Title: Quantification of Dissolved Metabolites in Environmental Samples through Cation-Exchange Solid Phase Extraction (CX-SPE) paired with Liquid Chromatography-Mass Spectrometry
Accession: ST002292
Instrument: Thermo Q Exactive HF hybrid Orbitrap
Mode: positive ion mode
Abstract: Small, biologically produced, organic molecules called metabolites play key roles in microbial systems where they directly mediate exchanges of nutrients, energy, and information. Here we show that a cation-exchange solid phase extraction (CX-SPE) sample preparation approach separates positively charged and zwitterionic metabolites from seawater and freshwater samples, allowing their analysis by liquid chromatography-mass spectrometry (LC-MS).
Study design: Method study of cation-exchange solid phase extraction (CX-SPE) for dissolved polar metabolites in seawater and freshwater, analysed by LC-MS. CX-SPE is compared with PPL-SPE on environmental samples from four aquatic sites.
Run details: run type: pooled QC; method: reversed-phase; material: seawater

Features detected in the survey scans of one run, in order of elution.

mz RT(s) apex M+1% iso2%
284.174 430 7.3e4 - -
218.152 430 5.8e4 - -
256.046 430 2.0e5 - -
209.077 430 1.3e5 - -
167.999 430 1.0e5 - -
203.107 430 9.5e4 - -
223.035 430 6.2e4 - -
168.010 430 8.9e4 - -
178.123 430 8.8e4 - -
284.128 430 7.0e4 - -
336.160 431 2.5e5 - -
183.989 431 5.9e4 - -
241.086 431 1.2e5 - -
201.560 431 8.5e4 - -
337.163 432 6.8e4 - -
188.563 432 3.9e5 - -
230.175 432 1.4e5 - -
189.589 432 6.6e4 - -
153.128 432 6.4e4 - -
212.165 432 1.9e5 15 -
217.144 432 1.5e5 - -
199.133 432 7.6e4 - -
337.144 432 7.5e4 - -
169.075 432 7.1e4 - -
209.060 433 2.1e5 - -
227.070 433 7.7e4 - -
440.153 433 6.3e4 - -
102.028 433 9.8e4 - -
405.116 433 7.5e4 - -
365.195 433 5.8e4 - -
215.107 434 1.1e5 - -
518.095 434 7.0e4 - -
235.097 434 6.6e4 - -
439.122 434 1.8e5 24 -
421.111 434 1.1e5 - -
456.148 434 1.0e5 - -
370.202 434 6.7e4 - -
199.566 434 1.1e5 - -
125.071 435 5.7e4 - -
364.191 436 2.2e5 - -
210.092 437 1.1e5 - -
207.084 437 6.1e4 - -
102.041 437 1.0e5 - -
220.079 438 1.7e5 - -
320.165 438 1.6e5 - -
229.086 438 1.6e5 20 -
181.122 438 7.4e4 - -
128.036 438 7.4e4 - -
223.064 439 2.8e5 - -
181.041 439 9.8e4 - -
257.027 439 8.4e4 - -
199.988 439 2.7e5 - -
188.564 439 3.9e5 - -
312.196 440 1.6e5 - -
139.112 440 8.1e4 - -
157.122 440 6.3e4 - -
156.984 440 4.1e5 - -
94.546 440 1.1e5 - -
177.091 440 8.1e4 - -
183.989 441 5.6e4 - -
199.988 441 2.9e5 - -
111.021 442 3.8e5 - -
165.068 442 1.2e5 - -
251.071 442 9.0e4 - -
215.557 442 6.6e4 - -
245.118 442 6.4e4 - -
225.030 442 1.8e5 - -
269.081 442 8.4e4 - -
143.011 442 2.8e5 - -
189.091 442 9.9e4 - -
228.102 443 7.6e4 - -
223.115 443 6.2e4 - -
199.988 443 2.8e5 - -
216.196 444 7.2e4 - -
183.989 445 5.8e4 - -
169.017 445 5.5e4 - -
114.559 445 7.0e4 - -
219.102 446 1.5e5 - -
130.533 446 1.3e5 - -
394.165 446 6.7e4 - -
264.160 446 9.2e4 - -
350.175 447 2.0e5 - -
422.197 447 1.0e5 - -
223.097 447 1.0e5 - -
149.023 448 4.0e5 10 -
249.112 448 1.6e5 - -
351.179 448 6.7e4 - -
109.042 448 6.7e4 - -
199.988 448 2.6e5 - -
212.033 448 8.1e4 - -
211.985 448 5.8e4 - -
171.006 449 2.6e5 - -
141.014 449 8.4e4 - -
295.275 449 8.3e4 - -
223.036 449 7.0e4 - -
101.071 449 5.8e4 - -
183.079 449 5.7e4 - -
140.021 449 4.8e5 - -
197.167 449 2.0e5 21 -
165.070 449 6.3e4 - -
391.332 449 4.9e5 31 -
259.178 449 4.0e5 15 -
179.102 449 2.9e5 26 -
95.044 449 1.7e5 - -
143.061 449 1.7e5 - -
237.196 449 1.2e5 - -
199.615 450 1.4e5 - -
321.149 450 5.9e4 - -
153.993 450 5.6e4 - -
123.046 450 2.5e5 - -
181.048 450 1.3e5 - -
140.015 450 8.4e4 - -
195.461 450 7.1e4 - -
196.882 450 6.9e4 - -
224.201 450 6.6e4 - -
183.989 450 5.6e4 - -
124.544 450 3.7e5 - -
111.541 450 2.7e5 - -
334.180 450 1.1e5 - -
116.015 450 9.4e4 - -
378.170 450 8.6e4 - -
309.908 450 7.1e4 - -
196.883 450 6.3e4 - -
206.102 450 5.9e4 - -
103.032 451 2.4e5 - -
286.157 451 1.3e5 29 -
200.008 451 2.1e5 - -
108.081 451 7.2e4 - -
126.006 451 6.6e4 - -
111.021 451 3.8e5 - -
102.092 451 1.7e5 - -
102.027 451 9.1e4 - -
104.532 451 8.5e4 - -
336.196 452 4.9e5 26 -
158.154 452 4.2e5 8 -
384.181 452 2.0e5 29 -
261.149 452 9.6e4 - -
235.076 452 8.5e4 - -
372.160 452 7.0e4 - -
331.133 452 4.2e5 24 -
177.091 452 2.6e5 - -
114.017 452 2.2e5 - -
219.102 452 1.5e5 - -
162.985 452 6.7e4 - -
306.149 452 6.7e4 - -
190.123 452 5.8e4 - -
115.016 453 1.3e5 - -
123.551 453 8.4e4 - -
181.090 454 1.7e5 - -
253.086 454 1.3e5 22 -
103.038 455 1.2e5 - -
172.170 455 9.5e4 - -
113.060 455 6.0e4 - -
102.092 455 1.4e5 - -
225.095 455 8.2e4 - -
111.021 456 3.7e5 - -
94.547 456 6.8e4 - -
370.202 456 6.0e4 - -
228.196 456 5.5e4 - -
268.064 457 1.1e5 - -
102.041 457 1.1e5 - -
109.522 457 1.0e5 - -
101.980 457 6.0e4 - -
126.542 457 5.5e4 - -
307.911 457 7.0e4 - -
102.533 458 4.6e5 - -
102.092 458 1.3e5 - -
102.027 458 9.8e4 - -
214.943 458 8.3e4 - -
243.243 458 8.3e4 - -
216.940 458 6.4e4 - -
125.082 459 8.9e4 - -
171.138 459 5.5e4 - -
123.545 459 1.2e5 - -
253.041 460 8.5e4 - -
232.528 460 5.8e4 - -
168.050 460 2.7e5 - -
318.556 460 9.7e4 - -
283.006 461 1.7e5 - -
214.180 461 1.5e5 - -
210.075 461 1.2e5 - -
147.035 461 1.2e5 - -
200.067 461 7.1e4 - -
264.047 461 6.9e4 - -
331.037 461 6.6e4 - -
181.072 461 4.0e5 21 -
200.586 461 3.0e5 - -
168.050 461 3.0e5 - -
237.000 461 2.9e5 - -
314.090 461 1.4e5 - -
159.560 461 1.2e5 - -
386.999 461 1.1e5 - -
211.115 461 9.6e4 - -
312.943 461 9.4e4 - -
293.168 461 8.4e4 - -
343.014 461 7.8e4 - -
366.030 461 5.9e4 - -
200.045 461 2.9e5 - -
382.043 461 2.3e5 - -
184.540 461 9.0e4 - -
